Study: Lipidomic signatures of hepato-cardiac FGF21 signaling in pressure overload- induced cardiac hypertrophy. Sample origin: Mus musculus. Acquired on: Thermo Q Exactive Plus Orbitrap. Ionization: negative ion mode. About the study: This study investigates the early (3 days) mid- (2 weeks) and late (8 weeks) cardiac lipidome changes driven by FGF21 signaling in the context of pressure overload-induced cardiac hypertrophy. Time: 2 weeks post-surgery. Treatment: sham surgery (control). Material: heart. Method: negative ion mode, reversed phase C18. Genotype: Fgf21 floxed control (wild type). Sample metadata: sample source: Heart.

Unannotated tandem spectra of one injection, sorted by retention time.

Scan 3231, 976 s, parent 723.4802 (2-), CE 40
s, over 25%: 279.233
m, 5 to 25%: 152.995 280.237 283.264 415.226 419.259
w, up to 5%: 437.268

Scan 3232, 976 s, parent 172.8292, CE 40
s, over 25%: 111.080 172.830
m, 5 to 25%: 57.033 61.987 83.049 87.007 104.994 111.044 128.880 129.054 129.091 132.989 154.947 155.034
w, up to 5%: 59.012 68.994 85.028 109.065 127.873 129.878 145.050 152.996

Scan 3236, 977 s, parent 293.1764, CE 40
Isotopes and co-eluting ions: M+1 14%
s, over 25%: 96.959 193.159 220.147 221.155 236.106 293.178
m, 5 to 25%: 68.994 71.012 92.995 108.989 136.088 177.092 189.015 192.115 205.123 207.138 221.175 233.004 235.135 244.984 249.187 252.989

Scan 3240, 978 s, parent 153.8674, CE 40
s, over 25%: 153.867
w, up to 5%: 61.987 113.088 118.898

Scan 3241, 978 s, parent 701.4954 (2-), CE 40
s, over 25%: 255.233 281.248
m, 5 to 25%: 152.995 256.237 282.251 391.228 417.243 701.506 1121.748

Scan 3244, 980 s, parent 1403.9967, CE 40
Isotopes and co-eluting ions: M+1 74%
s, over 25%: 152.995 255.233 281.248 673.483 1403.997
m, 5 to 25%: 96.968 391.227 409.239 729.509 809.474
w, up to 5%: 417.243

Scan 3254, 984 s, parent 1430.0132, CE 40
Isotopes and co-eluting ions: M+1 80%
s, over 25%: 152.995 255.233 281.248 699.499 1430.013
m, 5 to 25%: 279.232 283.263 307.263 391.227 417.242 673.483
w, up to 5%: 409.235 419.258 835.494

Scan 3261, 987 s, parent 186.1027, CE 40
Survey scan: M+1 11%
s, over 25%: 115.919 186.103
m, 5 to 25%: 61.987 99.924 100.944 127.888 158.891 170.071
w, up to 5%: 145.075

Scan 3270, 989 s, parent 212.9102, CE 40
s, over 25%: 118.923
m, 5 to 25%: 212.911
w, up to 5%: 68.994 112.984 192.990

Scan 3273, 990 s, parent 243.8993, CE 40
s, over 25%: 61.987 115.919
m, 5 to 25%: 197.906 243.900
w, up to 5%: 158.975

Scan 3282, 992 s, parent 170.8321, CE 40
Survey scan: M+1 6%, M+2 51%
s, over 25%: 170.832
m, 5 to 25%: 61.987 92.994 104.994
w, up to 5%: 102.998 104.989 105.000 120.989 124.893 126.880 127.075 130.993 142.991 151.000

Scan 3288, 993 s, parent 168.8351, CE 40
s, over 25%: 168.835
w, up to 5%: 53.956 68.994 69.964 92.994 100.966 115.919 120.990 125.059 125.096 128.871 128.994 149.001 157.091

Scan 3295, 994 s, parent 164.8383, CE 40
s, over 25%: 164.838
m, 5 to 25%: 116.994 121.028 149.008
w, up to 5%: 61.987 62.977 69.919 90.922 121.064 136.932 144.990 145.009

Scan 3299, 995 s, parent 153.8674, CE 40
s, over 25%: 61.987 153.868
m, 5 to 25%: 103.975
w, up to 5%: 118.898 124.138

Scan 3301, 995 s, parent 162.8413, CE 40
s, over 25%: 92.994 116.920 162.842
m, 5 to 25%: 61.987 91.017 94.993 118.991 142.991
w, up to 5%: 68.994 115.919 119.012 119.049 130.867 145.890

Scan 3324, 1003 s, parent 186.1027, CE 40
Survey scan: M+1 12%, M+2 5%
s, over 25%: 115.919
m, 5 to 25%: 61.987 99.924 100.945 127.888 186.103
w, up to 5%: 116.919 170.072

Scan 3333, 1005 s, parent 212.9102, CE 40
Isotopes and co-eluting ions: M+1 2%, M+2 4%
s, over 25%: 118.923 212.910
w, up to 5%: 68.994

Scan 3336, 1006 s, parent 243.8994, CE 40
s, over 25%: 61.987
m, 5 to 25%: 115.919 197.906 243.900

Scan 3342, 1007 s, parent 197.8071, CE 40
s, over 25%: 61.987 162.838 197.807
m, 5 to 25%: 103.975 160.841

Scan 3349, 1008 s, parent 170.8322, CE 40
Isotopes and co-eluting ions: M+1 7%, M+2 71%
s, over 25%: 61.987 170.832
m, 5 to 25%: 92.994 104.994 142.991
w, up to 5%: 69.960 70.016 70.992 96.859 120.990 124.893 127.076

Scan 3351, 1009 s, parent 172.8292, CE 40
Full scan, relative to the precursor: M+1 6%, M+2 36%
s, over 25%: 172.830
m, 5 to 25%: 59.012 61.987 104.994 111.080
w, up to 5%: 57.033 87.007 98.097 111.045 126.889 128.880 129.054 129.091 132.989 152.995

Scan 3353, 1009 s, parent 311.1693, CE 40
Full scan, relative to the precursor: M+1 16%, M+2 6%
s, over 25%: 183.011 311.169
w, up to 5%: 197.027 216.009 250.993

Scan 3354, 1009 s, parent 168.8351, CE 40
s, over 25%: 168.835
m, 5 to 25%: 125.096 128.994
w, up to 5%: 92.995 115.920 120.989 125.059 140.995

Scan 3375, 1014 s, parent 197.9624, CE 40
s, over 25%: 61.987
m, 5 to 25%: 68.994 103.975 112.984 160.841 162.838

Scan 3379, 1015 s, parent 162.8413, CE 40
s, over 25%: 92.994 116.919 162.841
m, 5 to 25%: 61.987 94.993 118.991 142.991
w, up to 5%: 68.994 91.017 115.919 119.012 119.049 130.867

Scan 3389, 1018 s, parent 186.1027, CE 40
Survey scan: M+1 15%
s, over 25%: 115.919 186.103
m, 5 to 25%: 57.974 61.987 100.945 111.893 127.888
w, up to 5%: 170.071

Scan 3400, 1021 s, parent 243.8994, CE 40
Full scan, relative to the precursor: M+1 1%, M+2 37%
s, over 25%: 61.987
m, 5 to 25%: 115.919 197.906 243.900

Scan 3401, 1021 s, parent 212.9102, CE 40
s, over 25%: 118.923 212.910
w, up to 5%: 68.994 112.984 192.990

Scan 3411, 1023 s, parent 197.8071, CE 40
s, over 25%: 61.987 160.841 162.838 197.807

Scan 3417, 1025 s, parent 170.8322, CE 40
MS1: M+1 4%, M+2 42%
s, over 25%: 170.832
m, 5 to 25%: 61.987 92.994 104.994 142.991
w, up to 5%: 70.015 120.989 124.893 125.891 127.075 130.993 151.000
